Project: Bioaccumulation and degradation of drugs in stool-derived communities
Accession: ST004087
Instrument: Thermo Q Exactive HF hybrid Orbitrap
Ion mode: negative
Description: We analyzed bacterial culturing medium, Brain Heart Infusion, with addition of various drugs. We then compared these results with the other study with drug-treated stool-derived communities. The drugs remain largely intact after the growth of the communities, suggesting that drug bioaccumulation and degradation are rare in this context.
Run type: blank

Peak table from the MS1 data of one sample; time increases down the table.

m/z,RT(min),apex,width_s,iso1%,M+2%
260.9164,3.00,2.1e5,4,-,-
198.8944,3.00,1.5e5,4,-,-
266.8824,3.00,1.2e5,4,-,-
154.9043,3.00,8.0e4,4,-,-
338.8592,3.00,7.3e4,5,-,-
342.8549,3.00,6.8e4,2,-,-
92.9281,3.00,6.6e4,3,-,-
388.8420,3.00,5.4e4,4,-,-
330.8993,3.00,5.1e4,4,-,-
390.8407,3.00,4.0e4,3,-,-
392.8377,3.00,3.6e4,3,-,-
196.9214,3.00,3.5e4,4,-,-
136.8938,3.00,3.3e4,5,-,-
163.9129,3.00,3.3e4,2,-,-
476.8331,3.00,2.9e4,2,-,-
344.8249,3.00,2.9e4,4,-,-
402.8571,3.00,2.6e4,3,-,-
197.9090,3.00,2.6e4,8,-,-
348.8207,3.00,2.5e4,2,-,-
215.8845,3.00,2.3e4,2,-,-
410.8423,3.00,2.1e4,2,-,-
182.8998,3.00,2.1e4,4,-,-
328.9039,3.01,1.3e5,6,-,-
209.9187,3.01,6.0e4,3,-,-
218.8533,3.01,3.6e4,5,-,-
240.8707,3.01,3.1e4,5,-,-
336.8655,3.01,2.4e4,2,-,-
169.0613,3.01,2.8e4,9,-,-
301.0117,3.01,2.5e4,2,-,-
292.9451,3.01,2.4e4,4,-,-
314.9270,3.01,2.2e4,4,-,-
124.0033,3.01,2.1e4,9,-,-
142.9811,3.01,2.1e4,2,-,-
334.8702,3.02,6.1e4,4,-,-
174.8634,3.02,3.1e4,5,-,-
474.8340,3.02,3.0e4,3,-,-
86.0238,3.02,2.6e4,8,-,-
165.8939,3.02,2.2e4,6,-,-
119.9068,3.02,2.1e4,10,-,-
201.9058,3.02,6.8e4,6,-,-
396.8915,3.02,6.4e4,5,-,-
268.8777,3.02,5.2e4,4,-,-
241.9134,3.02,2.8e4,7,-,-
305.8851,3.02,2.6e4,6,-,-
188.8655,3.02,2.2e4,4,-,-
340.8362,3.02,2.1e4,3,-,-
215.8765,3.02,4.8e4,7,-,-
211.9142,3.02,2.5e4,3,-,-
322.8867,3.02,2.3e4,4,-,-
345.8939,3.02,2.0e4,2,-,-
213.8795,3.03,1.1e5,6,-,-
90.9869,3.03,9.4e4,3,-,-
96.9514,3.03,2.8e4,5,-,-
281.8723,3.03,2.7e4,5,-,-
298.8199,3.03,2.2e4,3,-,-
111.0079,3.03,4.9e4,3,-,-
163.8968,3.03,4.8e4,7,-,-
332.9609,3.03,2.5e4,5,-,-
190.9692,3.03,2.4e4,5,-,-
68.0132,3.03,2.3e4,11,-,-
186.8652,3.03,2.0e4,4,-,-
121.9432,3.04,2.9e4,7,-,-
286.8414,3.04,2.9e4,5,-,-
218.9632,3.04,2.7e4,3,-,-
400.8569,3.04,2.6e4,4,-,-
332.8696,3.04,6.1e4,6,-,-
316.9480,3.04,5.5e4,4,-,-
256.8462,3.04,2.6e4,5,-,-
221.0599,3.04,2.2e4,2,-,-
71.0129,3.04,2.0e4,4,-,-
150.0012,3.04,2.9e4,4,-,-
145.9410,3.05,4.9e4,5,-,-
275.9974,3.05,2.4e4,3,-,-
164.0344,3.05,2.2e4,4,-,-
91.0192,3.05,8.3e4,5,-,-
191.0694,3.05,2.6e4,8,-,-
198.9662,3.05,2.1e4,5,-,-
289.0118,3.05,2.1e4,6,-,-
189.9312,3.06,8.9e4,7,-,-
257.9191,3.06,2.5e4,6,-,-
348.9768,3.06,2.1e4,4,-,-
142.9807,3.06,2.1e4,2,-,-
112.9365,3.06,9.8e4,3,-,-
111.0079,3.06,6.6e4,2,-,-
164.9455,3.06,2.1e4,2,-,-
177.0400,3.06,2.0e4,13,-,-
148.9491,3.06,2.0e4,2,-,-
122.0320,3.07,2.9e4,11,-,-
216.9186,3.07,1.1e5,2,-,-
199.8507,3.07,4.6e4,7,-,-
198.8849,3.07,4.0e4,2,-,-
210.9497,3.07,3.2e4,9,-,-
300.9199,3.07,3.0e4,7,-,-
174.9879,3.07,2.7e4,4,-,-
91.0063,3.07,2.7e4,2,-,-
216.9093,3.08,2.1e5,2,-,-
164.9471,3.08,1.5e5,2,-,-
194.9277,3.08,1.3e5,1,-,-
98.9550,3.08,1.1e5,2,-,-
181.9372,3.08,1.1e5,2,-,-
186.9291,3.08,9.1e4,2,-,-
179.8821,3.08,8.2e4,2,-,-
248.9219,3.08,5.3e4,4,-,-
332.8597,3.08,5.1e4,3,-,-
254.9170,3.08,4.9e4,2,-,-
315.8335,3.08,4.6e4,5,-,-
194.9366,3.08,4.4e4,2,-,-
164.9344,3.08,4.4e4,2,-,-
236.8778,3.08,4.2e4,3,-,-
237.8879,3.08,4.1e4,2,-,-
266.8733,3.08,4.0e4,2,-,-
316.8439,3.08,3.9e4,2,-,-
190.9714,3.08,3.7e4,7,-,-
310.9690,3.08,3.7e4,2,-,-
273.9425,3.08,3.2e4,2,-,-
270.8290,3.08,3.1e4,2,-,-
154.8948,3.08,3.0e4,2,-,-
232.9221,3.08,2.8e4,2,-,-
154.9181,3.08,2.8e4,2,-,-
294.8618,3.08,2.7e4,2,-,-
226.9177,3.08,2.6e4,2,-,-
248.8998,3.08,2.2e4,2,-,-
138.9847,3.08,2.2e4,5,-,-
202.9971,3.08,2.1e4,4,-,-
264.8725,3.08,1.3e5,3,-,-
202.9286,3.08,6.1e4,19,-,-
152.8943,3.08,4.6e4,2,-,-
255.8223,3.08,2.8e4,2,-,-
186.8557,3.08,2.7e4,2,-,-
248.8467,3.08,2.6e4,1,-,-
231.9368,3.08,2.4e4,4,-,-
231.9945,3.08,2.2e4,2,-,-
281.8627,3.08,2.2e4,2,-,-
400.8467,3.08,2.1e4,1,-,-
317.8303,3.08,2.1e4,10,-,-
233.9359,3.09,3.0e4,11,-,-
186.9335,3.09,2.4e4,14,-,-
171.0658,3.09,2.1e4,10,-,-
342.8149,3.10,2.6e4,3,-,-
310.8653,3.10,2.5e4,2,-,-
219.8454,3.10,2.1e4,4,-,-
299.0160,3.10,2.0e4,3,-,-
212.8814,3.11,2.8e4,18,-,-
337.8612,3.11,2.2e4,9,-,-
132.8671,3.12,1.4e5,20,-,-
134.8644,3.12,9.7e4,20,-,-
87.9244,3.12,5.2e4,16,-,-
472.8340,3.12,5.2e4,9,-,-
275.8798,3.12,5.0e4,18,-,-
376.8126,3.12,2.7e4,4,-,-
185.0815,3.12,2.2e4,5,-,-
230.9087,3.12,2.1e4,8,-,-
323.0139,3.12,2.0e4,12,-,-
136.9090,3.12,7.7e4,16,-,-
160.9755,3.12,7.4e4,11,-,-
190.9785,3.12,3.5e4,4,-,-
130.9829,3.12,3.4e4,7,-,-
310.8874,3.12,3.3e4,14,-,-
191.9279,3.12,3.3e4,3,-,-
131.0536,3.12,2.1e4,5,-,-
182.8961,3.12,6.8e4,14,-,-
126.8802,3.12,4.1e4,15,-,-
199.8865,3.12,3.6e4,10,-,-
175.9682,3.12,3.5e4,10,-,-
477.5422,3.12,3.0e4,2,-,-
334.8633,3.12,2.8e4,8,-,-
278.9097,3.12,2.2e4,5,-,-
161.8840,3.12,2.2e4,11,-,-
486.7661,3.12,2.1e4,5,-,-
304.9086,3.13,8.7e4,6,25,27
191.9319,3.13,6.6e4,14,-,-
354.8915,3.13,5.2e4,5,-,-
339.8384,3.13,3.9e4,7,-,-
294.8307,3.13,3.8e4,9,-,-
618.6721,3.13,3.2e4,4,-,-
262.0020,3.13,2.2e4,13,-,-
476.7765,3.13,2.2e4,6,-,-
143.0707,3.13,2.1e4,13,-,-
408.8236,3.13,9.0e4,7,14,-
335.8912,3.13,7.0e4,13,-,-
348.8593,3.13,6.9e4,6,-,-
340.8360,3.13,6.9e4,7,-,-
162.8384,3.13,6.7e4,24,-,-
136.8623,3.13,4.7e4,17,-,-
385.8733,3.13,2.0e4,2,-,-
207.9308,3.14,8.6e4,31,-,-
159.9785,3.14,6.4e4,9,-,-
224.9085,3.14,5.6e4,43,-,-
147.9414,3.14,3.2e4,26,-,-
410.8120,3.14,2.7e4,10,-,-
316.8746,3.14,2.6e4,7,-,-
171.0068,3.14,2.5e4,17,-,-
384.8458,3.14,2.4e4,6,-,-
474.8344,3.14,2.2e4,5,-,-
277.8768,3.14,2.2e4,11,-,-
250.1449,3.14,2.1e4,2,-,-
336.8589,3.14,2.4e5,9,-,-
235.9260,3.14,2.0e5,26,-,-
386.8415,3.14,1.6e5,7,18,-
188.9327,3.14,1.5e5,22,-,-
226.9658,3.14,9.9e4,11,-,-
239.9029,3.14,8.7e4,16,-,-
285.9087,3.14,8.4e4,14,-,-
404.8463,3.14,7.2e4,6,-,-
394.8910,3.14,6.5e4,13,-,-
342.8248,3.14,4.5e4,7,-,-
349.8678,3.14,3.9e4,6,-,-
216.8767,3.14,3.5e4,4,-,-
294.9534,3.14,3.3e4,8,-,-
256.9206,3.14,2.8e4,12,-,-
376.8511,3.14,2.1e4,5,-,-
102.9479,3.15,2.4e5,20,-,-
112.9633,3.15,1.6e5,3,-,-
308.8640,3.15,5.4e4,10,-,-
191.9278,3.15,3.4e4,3,-,-
482.7896,3.15,2.9e4,7,-,-
192.9325,3.15,2.1e4,28,-,-
144.9426,3.15,8.6e4,13,-,-
159.8862,3.15,3.1e4,19,-,-
497.0532,3.15,2.4e4,3,-,-
180.8991,3.16,1.9e5,19,-,-
187.8605,3.16,1.3e5,29,-,-
197.8895,3.16,9.7e4,22,-,-
229.8741,3.16,4.5e4,16,-,-
326.8300,3.16,2.5e4,13,-,-
153.8993,3.16,2.5e4,19,-,-
126.0301,3.16,2.1e4,9,-,-
326.9035,3.17,1.9e5,39,-,-
227.8942,3.17,2.5e4,12,-,-
189.8576,3.17,8.5e4,28,-,-
146.9709,3.17,2.8e4,17,-,-
238.8582,3.17,3.3e4,16,-,-
138.9061,3.17,3.3e4,12,-,-
259.9186,3.17,2.1e4,8,-,-
240.8552,3.19,2.1e4,16,-,-
392.8700,3.19,2.0e4,4,-,-
111.0079,3.19,5.5e4,6,-,-
190.8784,3.19,3.2e4,8,-,-
191.0235,3.19,2.0e4,3,-,-
170.8703,3.20,6.3e4,16,-,-
113.0061,3.21,1.7e5,4,-,-
228.1239,3.21,3.2e4,6,-,-
164.8356,3.21,2.9e4,13,-,-
69.0057,3.22,2.2e4,6,-,-
175.0001,3.22,2.6e4,4,-,-
190.8811,3.22,2.9e4,2,-,-
174.9150,3.22,2.6e4,3,-,-
84.9898,3.22,2.2e4,12,-,-
100.9526,3.22,2.0e4,17,-,-
348.9766,3.23,2.0e4,5,-,-
225.8971,3.24,5.5e4,17,-,-
288.9365,3.24,4.5e4,11,-,-
128.8773,3.24,3.0e4,7,-,-
324.8810,3.24,2.1e4,11,-,-
94.9798,3.24,2.1e4,9,-,-
438.8562,3.24,3.0e4,7,-,-
340.8546,3.24,2.7e4,11,-,-
268.8684,3.24,2.4e4,16,-,-
289.0117,3.24,2.2e4,4,-,-
246.8863,3.25,5.6e4,22,-,-
325.8623,3.25,3.5e4,15,-,-
243.9468,3.25,2.0e4,13,-,-
466.8166,3.25,5.5e4,10,-,-
456.8615,3.25,4.4e4,9,-,-
191.9278,3.25,2.6e4,5,-,-
191.0694,3.25,2.5e4,2,-,-
145.9301,3.25,2.2e4,18,-,-
376.8513,3.25,2.1e4,3,-,-
128.0095,3.25,2.1e4,3,-,-
388.8741,3.26,1.1e5,11,-,-
310.9311,3.26,1.0e5,18,-,-
146.9606,3.26,9.3e4,12,-,-
175.9589,3.26,8.7e4,13,-,-
111.0079,3.26,5.8e4,6,-,-
208.9167,3.26,3.1e4,13,-,-
318.8910,3.26,2.6e4,12,-,-
442.8844,3.26,2.6e4,3,-,-
326.8524,3.26,4.4e4,7,-,-
378.9184,3.26,3.5e4,17,-,-
164.9266,3.27,6.8e4,20,-,-
178.9485,3.27,5.8e4,13,-,-
374.8969,3.27,4.2e4,14,-,-
342.9595,3.27,3.9e4,16,-,-
310.8578,3.27,3.0e4,15,-,-
91.0066,3.27,2.5e4,6,-,-
158.9384,3.27,2.4e4,27,-,-
440.8884,3.27,2.4e4,11,-,-
124.0032,3.27,2.3e4,3,-,-
468.8172,3.27,2.1e4,6,-,-
113.0063,3.27,1.6e5,3,-,-
372.9017,3.27,6.7e4,7,-,-
322.8868,3.28,5.2e4,14,-,-
394.8394,3.28,2.9e4,9,-,-
314.8739,3.28,2.4e4,22,-,-
226.9273,3.28,8.0e4,16,-,-
430.8619,3.28,2.5e4,10,-,-
232.9145,3.28,2.4e4,13,-,-
176.9515,3.28,2.1e4,8,-,-
113.0075,3.29,1.5e5,1,-,-
304.9147,3.29,1.4e5,10,-,-
274.9724,3.29,7.5e4,15,-,-
265.8510,3.29,3.0e4,23,-,-
68.9847,3.29,2.4e4,5,-,-
136.8714,3.29,2.3e4,6,-,-
92.9191,3.29,2.2e4,13,-,-
90.9866,3.29,9.0e4,7,-,-
176.9600,3.29,3.5e4,10,-,-
450.8442,3.30,3.2e4,9,-,-
149.0237,3.30,2.1e4,4,-,-
166.9237,3.31,2.6e4,21,-,-
124.0396,3.31,1.8e5,24,-,-
111.0078,3.32,5.8e4,1,-,-
248.9094,3.32,4.5e4,13,-,-
210.8837,3.32,4.4e4,17,-,-
175.0002,3.32,3.2e4,8,-,-
174.9153,3.32,3.0e4,2,-,-
141.0298,3.32,2.9e4,2,-,-
145.9410,3.32,2.2e4,5,-,-
154.9322,3.33,4.6e4,11,-,-
266.9101,3.33,2.0e4,4,-,-
276.9289,3.33,4.2e4,9,-,-
198.9222,3.33,4.2e4,9,-,-
215.8682,3.33,2.7e4,15,-,-
190.8814,3.33,2.6e4,3,-,-
230.9557,3.34,1.7e5,13,-,-
191.9458,3.34,1.1e5,21,-,-
294.9149,3.34,3.1e4,10,-,-
158.9279,3.34,2.3e4,8,-,-
256.9552,3.35,7.9e4,13,-,-
250.8470,3.35,2.2e4,11,-,-
125.0429,3.35,2.1e4,6,-,-
178.9772,3.35,8.2e4,13,-,-
280.9383,3.35,3.2e4,14,-,-
246.8523,3.35,2.9e4,16,-,-
316.8970,3.35,2.3e4,13,-,-
228.9599,3.35,2.3e4,8,-,-
156.0297,3.35,2.1e4,13,-,-
128.0321,3.36,2.5e4,9,-,-
110.9422,3.36,2.3e4,8,-,-
124.9542,3.36,2.2e4,2,-,-
152.9778,3.36,9.1e4,11,-,-
306.9375,3.36,2.1e4,4,-,-
111.0079,3.36,6.4e4,2,-,-
337.8767,3.36,3.1e4,17,-,-
154.9735,3.37,1.4e5,15,-,-
204.9563,3.37,9.6e4,13,-,-
178.9569,3.37,8.3e4,12,-,-
130.0586,3.37,4.6e4,33,-,-
68.9842,3.37,2.7e4,58,-,-
200.9191,3.37,2.5e4,11,-,-
181.9761,3.37,2.1e4,11,-,-
206.9724,3.38,6.5e4,13,-,-
248.8493,3.38,3.6e4,11,-,-
259.9337,3.38,4.0e4,22,-,-
254.9391,3.38,3.9e4,12,-,-
156.9290,3.38,2.5e4,13,-,-
169.0613,3.39,2.4e4,24,-,-
194.0818,3.39,5.2e4,16,-,-
380.9140,3.39,3.5e4,33,-,-
198.9662,3.39,2.7e4,27,-,-
164.0344,3.39,2.5e4,15,-,-
323.0137,3.39,2.1e4,9,-,-
172.8296,3.40,6.5e4,16,-,-
195.8548,3.40,6.8e4,14,-,-
128.9741,3.40,4.4e4,9,-,-
68.9847,3.40,2.5e4,3,-,-
143.0706,3.40,2.0e4,6,-,-
197.8518,3.41,8.2e4,14,-,-
174.8281,3.41,3.9e4,9,-,-
130.1130,3.41,3.7e4,7,-,-
241.8988,3.41,3.2e4,13,-,-
109.0399,3.41,2.5e4,25,-,-
146.0241,3.41,2.1e4,17,-,-
130.9917,3.41,2.0e4,5,-,-
126.0189,3.41,2.6e4,15,-,-
144.9586,3.41,2.4e4,26,-,-
228.1239,3.42,2.2e4,8,-,-
138.9061,3.42,2.1e4,5,-,-
289.9369,3.42,1.1e5,24,-,-
148.9695,3.42,2.2e4,9,-,-
292.9449,3.42,2.2e4,3,-,-
80.9739,3.43,2.1e4,8,-,-
68.0132,3.43,2.0e4,5,-,-
248.9783,3.43,2.0e4,4,-,-
170.8327,3.44,1.4e5,17,-,-
168.8356,3.44,8.7e4,17,-,-
111.0079,3.44,7.6e4,5,-,-
102.9748,3.44,4.0e4,6,-,-
103.9193,3.44,3.2e4,14,-,-
337.0297,3.44,2.1e4,9,-,-
160.0609,3.44,2.0e4,13,-,-
339.1999,3.45,2.8e4,15,-,-
327.9211,3.45,2.7e4,5,-,-
191.9278,3.45,2.6e4,11,-,-
232.9146,3.45,2.0e4,2,-,-
192.8997,3.46,2.5e4,16,-,-
292.8963,3.46,2.4e4,14,-,-
192.0226,3.46,1.4e5,33,-,-
91.0184,3.47,9.0e4,3,-,-
292.9448,3.47,2.8e4,7,-,-
